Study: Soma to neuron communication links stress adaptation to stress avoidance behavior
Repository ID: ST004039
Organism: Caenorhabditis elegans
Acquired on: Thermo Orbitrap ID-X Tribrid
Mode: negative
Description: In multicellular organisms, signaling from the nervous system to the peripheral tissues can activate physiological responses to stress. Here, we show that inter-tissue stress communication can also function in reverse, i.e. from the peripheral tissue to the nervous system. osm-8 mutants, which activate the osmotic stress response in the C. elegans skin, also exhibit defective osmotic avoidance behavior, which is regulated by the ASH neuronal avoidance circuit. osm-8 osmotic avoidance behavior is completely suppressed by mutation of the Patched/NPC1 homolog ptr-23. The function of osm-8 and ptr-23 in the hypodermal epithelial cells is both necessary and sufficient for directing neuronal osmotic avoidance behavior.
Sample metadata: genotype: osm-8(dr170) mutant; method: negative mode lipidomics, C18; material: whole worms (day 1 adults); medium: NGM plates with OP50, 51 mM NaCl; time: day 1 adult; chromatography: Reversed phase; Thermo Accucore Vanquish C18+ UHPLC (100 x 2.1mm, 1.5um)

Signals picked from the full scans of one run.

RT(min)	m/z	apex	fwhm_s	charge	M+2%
2.17	373.259	3.7e4	49	-	-
2.19	316.249	2.6e5	11	1	-
2.19	352.249	9.1e4	29	-	-
2.19	317.154	7.2e4	12	-	-
2.19	275.165	4.8e4	12	-	-
2.19	287.223	4.6e4	36	-	-
2.19	537.255	4.1e4	62	-	-
2.19	466.193	4.1e4	38	-	-
2.19	392.156	3.9e4	29	-	-
2.19	482.224	3.8e4	29	-	-
2.19	591.339	3.7e4	33	-	-
2.19	288.117	3.7e4	47	-	-
2.22	552.330	2.3e5	11	1	-
2.22	257.212	1.2e5	23	-	-
2.22	309.125	9.3e4	17	-	-
2.22	445.066	6.7e4	12	-	-
2.22	309.243	6.6e4	23	-	-
2.22	293.070	5.0e4	12	-	-
2.22	372.275	4.9e4	6	-	-
2.22	311.114	4.5e4	62	-	-
2.22	313.275	4.5e4	17	-	-
2.22	538.250	3.9e4	14	-	-
2.22	389.145	3.8e4	93	-	-
2.24	602.346	2.5e5	20	1	-
2.24	310.239	5.8e4	12	-	-
2.24	581.049	5.0e4	40	-	-
2.24	499.254	4.2e4	41	-	-
2.27	433.317	4.5e4	14	-	-
2.29	545.260	4.9e4	134	-	-
2.32	438.262	2.6e5	9	-	-
2.32	378.265	1.2e5	14	-	-
2.32	292.090	1.1e5	14	-	-
2.34	361.132	1.1e5	21	-	-
2.34	404.200	4.4e4	17	-	-
2.34	700.382	3.8e4	26	-	-
2.37	368.088	1.0e5	14	-	-
2.37	319.228	7.7e4	24	-	-
2.37	575.344	5.3e4	65	-	-
2.39	250.145	1.3e5	14	-	-
2.39	409.208	3.7e4	20	-	-
